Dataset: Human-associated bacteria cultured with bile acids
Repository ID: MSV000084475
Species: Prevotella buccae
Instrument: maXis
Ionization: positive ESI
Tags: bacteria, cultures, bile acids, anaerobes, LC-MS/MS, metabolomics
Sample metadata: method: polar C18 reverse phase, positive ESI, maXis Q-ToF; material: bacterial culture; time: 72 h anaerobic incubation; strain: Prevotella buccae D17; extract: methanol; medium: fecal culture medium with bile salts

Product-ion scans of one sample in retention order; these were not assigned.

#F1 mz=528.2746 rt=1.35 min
246.1346: 100%
218.1418: 46%
200.1289: 32%
500.2701: 31%
129.1041: 19%
131.0566: 16%
228.1209: 15%
261.0745: 15%
188.1055: 15%
247.1024: 15%
338.9574: 15%
153.0544: 14%
167.0768: 14%
260.1257: 14%
311.1349: 14%
357.1792: 14%
116.0681: 14%
414.2448: 14%
159.0789: 13%
229.1605: 13%
132.0627: 13%
337.1931: 13%
469.2433: 13%
426.2151: 13%
438.2145: 13%
127.0904: 12%
283.1000: 12%
394.0851: 12%

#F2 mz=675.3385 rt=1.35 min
280.1184: 100%
546.2719: 91%
375.0319: 78%
269.1259: 73%
320.1348: 66%
547.2825: 66%
110.0740: 64%
360.0949: 64%
425.1637: 63%
289.1296: 61%
370.0913: 59%
252.0977: 58%
230.1175: 57%
520.6048: 56%
295.0989: 54%
337.1728: 54%
411.0971: 54%
170.8591: 53%
375.9539: 53%
470.1027: 53%
504.2463: 53%
380.0977: 51%
382.2184: 51%
535.8552: 51%
166.0825: 48%
416.0994: 48%
659.3427: 48%
87.0444: 47%

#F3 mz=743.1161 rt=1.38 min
622.0306: 100%
623.0260: 29%
105.0701: 23%
122.0974: 21%
624.0266: 11%
469.2969: 6%
279.1143: 6%
586.8027: 5%
530.1307: 5%
691.2922: 5%
387.9908: 5%
560.3563: 5%
174.0783: 5%
248.9758: 4%
440.1288: 4%
233.1439: 4%
422.2073: 4%
621.7011: 4%

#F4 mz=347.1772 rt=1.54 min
186.1133: 100%
150.0913: 16%
187.1148: 15%
116.0684: 13%
293.1514: 12%
185.0441: 12%
84.0810: 11%
215.1397: 8%
311.1583: 8%
204.1276: 8%
114.0883: 7%
120.0821: 7%
128.0731: 6%
86.0989: 6%
312.1796: 5%

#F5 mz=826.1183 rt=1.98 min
622.0299: 100%
188.0703: 29%
623.0334: 14%
205.0972: 7%
189.0761: 5%

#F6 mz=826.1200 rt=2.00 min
622.0272: 100%
188.0717: 40%
205.0979: 16%
623.0362: 15%
189.0729: 6%

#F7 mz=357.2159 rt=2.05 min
178.0730: 100%
224.0741: 38%
86.0973: 30%
167.0828: 28%
130.0556: 22%
144.0792: 20%
237.9819: 20%
146.0619: 17%
197.1257: 16%
166.0856: 15%
85.0853: 15%
170.1037: 14%
220.0581: 14%
227.1434: 14%
132.0461: 13%
150.0892: 13%
157.1113: 13%
130.0853: 12%
225.0885: 12%
277.1061: 12%
215.0185: 12%
355.1597: 12%
225.0663: 12%
133.0634: 11%
243.0256: 11%
242.1463: 11%
243.1559: 11%
168.0769: 11%

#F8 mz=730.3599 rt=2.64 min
244.1659: 100%
217.1325: 55%
86.0976: 42%
147.1138: 40%
422.1592: 34%
730.3565: 32%
155.0816: 30%
173.0916: 28%
245.1295: 23%
350.1812: 20%
226.1570: 19%
227.1017: 18%
201.1261: 18%
152.0353: 17%
465.1820: 17%
513.2661: 16%
203.1051: 16%
547.2457: 16%
240.0995: 15%
264.1318: 15%
302.1767: 15%
457.1849: 15%
423.1675: 14%
679.3497: 14%
189.0889: 14%
341.1292: 14%
487.1860: 14%
440.9930: 13%

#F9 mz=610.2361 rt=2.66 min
318.1300: 100%
86.0607: 31%
205.0847: 24%
143.0831: 21%
319.1323: 18%
171.0781: 15%
180.0277: 15%
185.1649: 14%
152.0327: 13%
265.1223: 12%
189.0858: 11%
244.1318: 11%
223.1064: 11%
162.0941: 10%
183.1500: 10%
275.1136: 10%
551.2507: 9%
147.1137: 9%
155.0811: 9%
129.1061: 9%
373.1481: 9%
116.0727: 8%
302.0959: 8%
207.1120: 8%
327.1837: 8%
187.1491: 8%
202.0848: 8%
230.1570: 8%

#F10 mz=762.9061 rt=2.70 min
736.3951: 100%
762.9114: 95%
736.8913: 90%
735.8859: 85%
308.1240: 71%
568.3399: 71%
515.2178: 69%
116.0709: 52%
336.1215: 48%
390.1443: 44%
533.2167: 39%
568.8392: 37%
372.1426: 37%
226.1229: 36%
197.1352: 36%
355.1279: 35%
753.8892: 32%
84.0821: 31%
754.4021: 30%
532.2482: 29%
319.0921: 27%
416.1516: 27%
338.1370: 26%
230.1203: 26%
437.1996: 26%
754.9021: 23%
354.1290: 23%
337.1123: 22%

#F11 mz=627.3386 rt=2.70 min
213.1601: 100%
624.0330: 86%
185.1667: 69%
217.1354: 59%
136.0774: 59%
521.2618: 52%
110.0716: 45%
319.0812: 31%
245.1267: 30%
233.1292: 27%
331.2021: 26%
521.7618: 23%
480.2548: 20%
229.1234: 20%
186.1682: 20%
439.7265: 19%
537.2723: 19%
86.0954: 18%
617.3082: 18%
440.2336: 18%
408.1912: 16%
502.2815: 16%
270.1149: 16%
582.2260: 14%
624.3150: 14%
317.6672: 14%
373.1863: 13%
116.0716: 13%

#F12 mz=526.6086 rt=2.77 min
136.0734: 100%
181.0965: 37%
116.0698: 37%
292.1250: 28%
178.0881: 23%
147.0444: 22%
137.0803: 21%
395.6503: 17%
328.2567: 17%
197.1303: 16%
460.7342: 15%
486.2017: 15%
132.0831: 15%
414.0688: 15%
484.1305: 15%
111.0760: 15%
398.2371: 14%
271.0815: 14%
112.0925: 14%
346.1861: 14%
276.1231: 13%
122.0992: 13%
214.0981: 13%
359.1251: 13%
493.1366: 13%
509.2380: 13%
102.0539: 12%
84.0837: 12%

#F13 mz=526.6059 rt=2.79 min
136.0755: 100%
181.1002: 21%
119.0472: 18%
460.8880: 18%
84.0458: 16%
129.1017: 15%
107.0485: 15%
185.0959: 13%
419.5052: 13%
326.1592: 13%
101.0275: 12%
137.0795: 12%
301.0961: 12%
225.1324: 12%
365.2127: 12%
377.1294: 12%
393.1152: 11%
198.1252: 11%
112.0768: 11%
225.0908: 11%
150.0937: 10%
346.2023: 10%
410.2573: 10%
148.0454: 10%
229.1041: 10%
245.1266: 10%
86.0933: 10%
171.0755: 10%

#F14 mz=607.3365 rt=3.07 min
230.1129: 100%
365.2178: 23%
213.1575: 20%
337.2197: 20%
213.0877: 20%
136.0773: 19%
155.0842: 12%
388.1961: 12%
231.1172: 11%
595.3320: 10%
601.3317: 8%
133.0614: 8%
252.1299: 8%
473.2772: 8%
464.1378: 7%
284.1235: 7%
524.7366: 6%
570.2155: 6%
233.1258: 6%
177.0523: 5%
360.2590: 5%
486.2770: 5%
513.1542: 5%
423.3173: 5%
127.0851: 5%
407.1541: 5%
594.3317: 5%
378.2320: 5%

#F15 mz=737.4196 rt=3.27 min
229.1545: 100%
230.1603: 22%
215.1398: 13%
187.1436: 12%
330.1637: 9%
737.4186: 8%
401.2341: 8%
312.1543: 7%
495.7698: 7%
197.1279: 6%
326.2084: 5%
213.1597: 5%
427.2249: 5%
690.4401: 4%

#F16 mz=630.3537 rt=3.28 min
229.1539: 100%
187.1083: 31%
215.1012: 12%
365.1944: 10%
571.2653: 9%
230.1635: 9%
110.0715: 9%
169.0961: 7%
461.3039: 6%
188.1100: 5%
344.1432: 5%
343.2391: 5%
132.0975: 5%
458.1795: 5%
526.2448: 5%
251.1486: 4%
183.1496: 4%

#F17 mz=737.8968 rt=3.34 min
229.1559: 100%
330.1685: 22%
187.1438: 14%
230.1606: 14%
215.1407: 11%
217.0829: 10%
429.2244: 7%
326.2073: 7%
505.2100: 7%
408.7233: 7%
552.9694: 7%
550.3023: 7%
608.3018: 7%
241.1232: 7%
737.9051: 6%
188.1006: 6%
344.1437: 5%
453.2479: 5%
725.3594: 5%
231.1678: 5%
689.4302: 5%
337.1347: 5%
395.1848: 5%
724.8438: 5%
209.1313: 5%
734.9359: 5%
251.1536: 5%
459.7419: 5%

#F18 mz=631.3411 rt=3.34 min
229.1567: 100%
187.1082: 39%
230.1600: 8%
110.0700: 8%
188.1095: 8%
495.2087: 8%
574.3634: 7%
608.2992: 7%
129.1019: 7%
244.0877: 6%
215.1055: 6%
461.2667: 6%
494.1720: 6%
88.0387: 5%
379.4271: 5%
516.7731: 5%
102.0580: 5%
231.1717: 5%
479.2870: 5%
515.1541: 5%
519.1318: 5%
444.2045: 5%
484.0458: 5%
580.3392: 5%
156.1052: 5%
162.0892: 5%
436.1830: 5%
310.1613: 4%

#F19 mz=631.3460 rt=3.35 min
229.1558: 100%
110.0713: 24%
187.1078: 23%
230.1576: 6%
461.2893: 6%
251.1586: 6%
155.0843: 6%
502.7740: 6%
364.2328: 6%
245.0799: 5%
608.3021: 5%
315.1790: 5%
207.1093: 4%
173.1195: 4%
455.2167: 4%
244.1342: 4%
486.7990: 4%

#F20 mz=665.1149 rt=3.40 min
355.0442: 100%
385.0463: 28%
333.0639: 19%
437.9185: 17%
371.1023: 16%
622.0215: 14%
123.0630: 13%
521.0612: 13%
621.3702: 13%
655.8947: 12%
371.0267: 11%
373.0751: 11%
645.1081: 11%
128.0459: 11%
376.0445: 11%
650.3299: 11%
98.0417: 10%
284.1204: 10%
221.1236: 10%
86.0930: 10%
327.0716: 10%
156.0094: 10%
368.0428: 9%
403.0703: 9%
394.0353: 9%
563.5448: 9%
311.0829: 9%
386.1983: 9%

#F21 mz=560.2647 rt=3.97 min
560.2640: 100%
554.2375: 5%
558.2394: 5%
524.2446: 3%
521.2498: 2%
507.2344: 2%
506.2270: 2%
555.2581: 1%
272.9847: 1%
349.6661: 1%
310.9538: 1%
398.9778: 1%
198.9438: 1%
404.7505: 1%
504.2530: 1%
517.2393: 1%
538.2272: 1%
164.9197: 1%
533.9231: 1%
199.0486: 1%
433.0449: 1%
296.2133: 1%
332.8765: 1%
472.1415: 1%
296.2503: 1%
247.1520: 1%
534.1943: 1%
509.2511: 1%

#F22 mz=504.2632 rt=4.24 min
504.2624: 100%
487.2560: 7%
442.2602: 5%
141.9527: 4%
387.0618: 4%
445.2231: 4%
406.8859: 4%
416.8513: 4%
392.9779: 4%
366.9918: 4%
386.9100: 4%
227.0568: 4%
450.2437: 3%
460.2629: 3%
486.2192: 3%
328.9963: 3%
413.2377: 3%
232.9264: 3%
486.2664: 3%
488.2446: 3%
166.9055: 3%
440.2492: 3%
451.2269: 2%
459.9883: 2%

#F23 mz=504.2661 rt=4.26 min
504.2612: 100%
442.2573: 10%
461.2913: 9%
279.0325: 8%
456.8137: 6%
486.2528: 6%
502.3181: 6%
124.1089: 5%
365.0222: 5%
250.9422: 4%
424.2468: 4%
426.2758: 4%
110.1399: 4%
393.2137: 4%
425.2524: 4%
274.1109: 4%
358.1334: 4%
448.2051: 4%
487.2566: 4%
265.0259: 4%
355.2022: 4%
309.2383: 3%
149.0279: 3%
479.2176: 3%
271.1779: 3%
331.9165: 3%
450.2400: 3%
240.9201: 3%

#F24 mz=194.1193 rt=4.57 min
135.0442: 100%
107.0494: 99%
136.0480: 25%
108.0535: 11%
194.1228: 10%
106.0441: 9%
148.0764: 8%
98.0579: 8%
150.0508: 8%
175.9134: 8%
152.8942: 7%
149.1026: 7%
107.9326: 6%
134.9443: 6%
168.9050: 4%

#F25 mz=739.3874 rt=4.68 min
739.3888: 100%
146.0956: 6%
328.9798: 5%
164.9346: 5%
346.1404: 5%
228.9597: 5%
701.3424: 5%
248.9131: 4%
90.9767: 4%
375.7646: 4%
426.2455: 4%
363.8793: 4%
84.0824: 4%
383.2070: 4%
494.7777: 4%
582.0245: 4%
732.5266: 4%
358.2903: 3%
466.8305: 3%
313.9017: 3%
558.8067: 3%
108.0857: 3%
486.8477: 3%
494.9247: 3%
504.1125: 3%
716.8223: 3%
726.4334: 3%
444.8611: 3%

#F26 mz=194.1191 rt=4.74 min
135.0441: 100%
107.0502: 79%
108.0556: 15%
84.9592: 10%
147.0829: 8%
136.0453: 7%
101.9387: 7%
188.0381: 7%
106.0779: 6%
151.1209: 6%
91.0569: 6%
95.0485: 6%
105.0722: 6%
79.0538: 5%
150.9774: 5%
90.0462: 5%
192.1235: 5%

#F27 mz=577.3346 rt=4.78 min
577.3414: 100%
538.2510: 87%
539.2552: 23%
556.2592: 16%
463.9091: 13%
284.8819: 10%
338.9874: 10%
284.9337: 10%
128.9517: 9%
279.0506: 8%
305.0113: 8%
532.7622: 8%
358.8441: 7%
520.2369: 7%
328.8782: 7%
333.8178: 7%
99.9865: 7%
419.9916: 7%
200.9552: 6%
230.9569: 6%
400.8602: 6%
418.9813: 6%
502.2307: 6%
322.9836: 5%
378.7357: 5%
400.2482: 5%
283.1265: 5%
502.3490: 5%

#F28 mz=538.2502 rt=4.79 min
538.2469: 100%
520.2469: 28%
502.2272: 27%
184.0759: 15%
298.8393: 14%
381.8394: 12%
414.8335: 12%
500.3061: 10%
105.1050: 10%
280.0149: 9%
333.8316: 9%
521.2333: 9%
522.2388: 8%
288.9264: 8%
532.8622: 8%
275.1902: 7%
364.8839: 7%
90.9789: 7%
264.8848: 7%
529.9766: 7%
375.1914: 7%
518.9949: 7%
527.2562: 7%
357.9748: 7%
376.7858: 7%
295.0781: 6%
441.8109: 6%
535.1809: 6%

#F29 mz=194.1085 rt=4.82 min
135.0452: 100%
107.0494: 47%
93.0718: 11%
133.9353: 9%
79.9916: 8%
149.1044: 8%
152.9016: 8%
102.9736: 8%
135.0090: 8%
157.0254: 7%
83.9440: 6%
107.0842: 6%
134.8882: 4%

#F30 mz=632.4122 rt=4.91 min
355.2635: 100%
465.2519: 27%
356.2676: 25%
431.2762: 25%
373.2736: 25%
447.2451: 11%
432.2767: 6%
374.2774: 6%
466.2632: 5%
337.2549: 5%
448.2545: 4%
357.2695: 4%

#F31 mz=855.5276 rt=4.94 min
855.5283: 100%
465.2535: 42%
447.2425: 37%
483.2673: 15%
453.2572: 9%
466.2616: 8%
448.2494: 6%
355.2663: 5%
821.3281: 5%
491.2104: 4%
825.6113: 4%
499.2495: 4%
615.3549: 4%
371.2143: 4%
227.0959: 4%
427.2068: 4%
815.8345: 4%
261.0891: 4%
363.1730: 4%
651.3917: 4%
652.3809: 4%
656.1224: 4%
185.1673: 4%
446.2556: 4%
595.3519: 4%
245.1165: 3%
478.2672: 3%
594.8433: 3%

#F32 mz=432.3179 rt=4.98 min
414.3064: 100%
173.1350: 91%
201.1640: 91%
265.1969: 82%
399.2303: 68%
176.9943: 65%
287.0460: 60%
175.1521: 53%
229.1638: 53%
252.1653: 53%
215.1846: 52%
100.0492: 51%
133.1002: 51%
135.0802: 51%
158.0857: 51%
163.1471: 51%
145.1006: 48%
161.1328: 48%
122.1000: 46%
105.0688: 45%
273.1827: 45%
159.1171: 44%
210.1111: 44%
273.0977: 44%
213.1656: 43%
259.1641: 43%
241.1942: 42%
257.1945: 42%

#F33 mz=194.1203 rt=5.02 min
135.0445: 100%
107.0476: 17%
194.1178: 13%
144.0936: 7%
134.8918: 6%
191.0616: 6%
79.0548: 6%
136.0470: 6%
84.9575: 5%
97.9895: 5%
128.9815: 4%
163.0497: 4%

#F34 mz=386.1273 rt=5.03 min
229.1080: 100%
386.1316: 59%
230.1196: 33%
231.1250: 30%
114.0566: 16%
221.0550: 13%
256.9959: 13%
332.8789: 13%
129.1037: 12%
158.1064: 11%
157.0479: 11%
294.8940: 10%
359.1808: 10%
155.0707: 10%
311.0831: 10%
215.0924: 9%
208.0552: 9%
232.1227: 9%
281.9911: 8%
330.9309: 8%
157.0798: 8%
293.0714: 8%
109.0960: 7%
251.0164: 7%
320.1487: 7%
354.1080: 7%
342.2477: 6%
125.0583: 6%

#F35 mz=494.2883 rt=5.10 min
494.2861: 100%
447.2490: 11%
466.2478: 7%
245.1649: 6%
477.2682: 5%
159.1208: 5%
239.1392: 5%
264.9631: 4%
332.0625: 4%
226.9528: 4%
288.9258: 4%
220.9377: 4%
459.3036: 4%
465.2457: 4%
328.9239: 4%
438.1815: 4%
336.1860: 4%
329.0125: 3%
182.1547: 3%
166.0466: 3%
411.1955: 3%
230.0425: 3%
284.0316: 3%
463.1526: 3%
313.9283: 3%
492.2369: 3%
319.9539: 3%
388.8278: 3%

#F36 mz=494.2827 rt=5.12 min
494.2838: 100%
322.9189: 13%
220.9322: 10%
201.0897: 9%
491.2877: 9%
108.9575: 9%
266.8828: 9%
284.9042: 9%
346.2096: 9%
406.0636: 9%
472.7689: 9%
221.9282: 8%
431.2776: 8%
454.3778: 8%
80.9476: 7%
398.8111: 6%
465.2604: 6%
467.2539: 6%
378.8597: 6%
447.2483: 6%
345.8914: 6%
284.8244: 5%
352.7959: 5%
453.2547: 4%

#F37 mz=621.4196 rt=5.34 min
540.0079: 100%
477.9901: 51%
558.0170: 45%
393.9701: 26%
455.9882: 20%
475.9976: 20%
415.9727: 17%
331.9540: 15%
413.9786: 15%
289.9405: 13%
541.0072: 12%
351.9560: 12%
125.9928: 8%
269.9375: 7%
352.9473: 6%
287.9452: 6%
290.9293: 5%
247.9318: 5%
353.9533: 5%
393.9305: 5%
476.9976: 5%
457.9897: 4%
245.9355: 4%
349.9650: 4%
494.0054: 4%
621.4127: 4%

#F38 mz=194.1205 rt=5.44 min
135.0434: 100%
107.0496: 96%
194.1235: 18%
124.0892: 9%
98.0584: 9%
118.9444: 9%
117.9387: 8%
77.0375: 7%
113.9551: 7%
95.0467: 7%
133.0374: 7%
168.9260: 6%
107.9850: 6%
182.9550: 5%
107.0254: 5%
88.0146: 4%
108.9489: 4%

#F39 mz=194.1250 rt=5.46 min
135.0438: 100%
107.0498: 52%
149.1087: 11%
136.0470: 7%
134.0360: 5%
114.9200: 5%
90.0470: 4%

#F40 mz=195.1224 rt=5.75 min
135.0441: 100%
107.0505: 63%
91.0546: 11%
124.1083: 7%
178.9462: 7%
188.0622: 6%
100.9362: 6%
95.0519: 6%
103.0518: 6%
140.9707: 6%
137.1024: 5%
156.0698: 5%
136.0472: 5%
187.0630: 5%
186.9397: 5%
84.9618: 5%
118.9169: 4%
100.0759: 4%

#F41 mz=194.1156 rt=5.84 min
135.0441: 100%
107.0516: 33%
109.9366: 9%
108.0577: 8%
163.9077: 7%
136.0505: 6%
181.0319: 5%

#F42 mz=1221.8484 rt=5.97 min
829.5563: 100%
437.2635: 60%
830.5614: 49%
831.5623: 13%
824.5393: 10%
438.2730: 9%
825.5497: 8%
827.5339: 7%
823.5363: 7%
435.2470: 5%
826.5586: 5%

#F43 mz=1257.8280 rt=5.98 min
473.2395: 100%
475.2380: 35%
474.2418: 24%
865.5299: 8%
476.2421: 6%

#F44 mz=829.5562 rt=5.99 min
437.2667: 100%
438.2693: 38%
437.1945: 26%
439.2755: 9%
415.2856: 6%
827.5506: 5%

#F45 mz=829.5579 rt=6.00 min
437.2639: 100%
438.2685: 19%
437.1925: 15%
415.2834: 9%
184.0707: 8%
357.2809: 8%
829.5627: 5%
439.2768: 5%
757.5135: 5%
568.1788: 4%

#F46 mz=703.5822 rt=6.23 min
184.0722: 100%
644.0156: 16%
83.0597: 14%
226.9601: 11%
158.9621: 8%
266.9172: 8%
128.9506: 7%
238.9288: 6%
440.8129: 6%
213.0286: 6%
124.9967: 6%
420.0682: 5%
302.9427: 5%
368.8929: 5%
384.9966: 5%
572.9812: 5%
423.9684: 5%
497.1690: 5%
216.9232: 5%
241.0170: 5%
451.2628: 5%
185.0838: 5%
254.8774: 5%
301.2245: 5%
520.3313: 5%
551.3174: 5%
668.0105: 5%
150.9977: 5%

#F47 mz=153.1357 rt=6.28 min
153.1391: 100%
111.0933: 13%
96.0806: 11%
98.0827: 7%
118.9683: 6%

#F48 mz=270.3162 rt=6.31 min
270.3135: 100%
186.2227: 42%
196.0776: 9%
127.0737: 8%
164.9308: 8%
83.0899: 6%
229.0570: 6%
158.1928: 6%
189.0865: 6%
133.1004: 6%
227.1075: 5%

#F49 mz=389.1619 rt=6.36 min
287.0556: 100%
247.0502: 89%
229.0372: 74%
91.0541: 58%
305.0655: 57%
211.0232: 43%
323.0769: 40%
248.0490: 39%
288.0595: 33%
212.0203: 24%
230.0389: 17%
123.0453: 14%
324.0803: 14%
249.0480: 13%
269.0455: 12%
172.9866: 12%
151.1434: 11%
128.9554: 10%
208.1785: 10%
351.2682: 10%
290.0493: 10%
134.9988: 10%
244.8537: 10%
307.0396: 9%
84.0819: 9%
265.0554: 9%
289.0511: 9%
149.0253: 9%

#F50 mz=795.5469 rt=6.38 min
795.5443: 100%
226.9490: 25%
200.9469: 16%
412.8622: 14%
158.9666: 13%
238.9239: 13%
454.9025: 12%
612.3646: 12%
456.8317: 12%
491.1161: 12%
546.2067: 12%
343.2148: 11%
792.0009: 11%
128.9544: 10%
125.0806: 10%
139.0559: 9%
312.8523: 9%
346.7859: 9%
259.1721: 8%
417.0050: 8%
542.4966: 8%
787.9438: 8%
140.9736: 8%
141.0187: 8%
362.9305: 8%
456.8736: 8%
583.2618: 8%
419.3165: 7%

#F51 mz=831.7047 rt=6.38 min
184.0735: 100%
185.0792: 25%
226.9536: 15%
216.9421: 14%
158.9636: 11%
680.9464: 9%
576.8480: 8%
505.2033: 8%
182.8933: 8%
418.9769: 7%
402.9100: 7%
242.9681: 7%
437.2635: 7%
756.1827: 7%
285.0767: 7%
413.0205: 7%
124.9959: 7%
264.9266: 6%
478.9601: 6%
479.2581: 6%
184.8893: 6%
377.2410: 6%
462.8869: 6%
559.1318: 6%
86.0995: 6%
128.9529: 6%
567.8127: 6%
575.1378: 6%
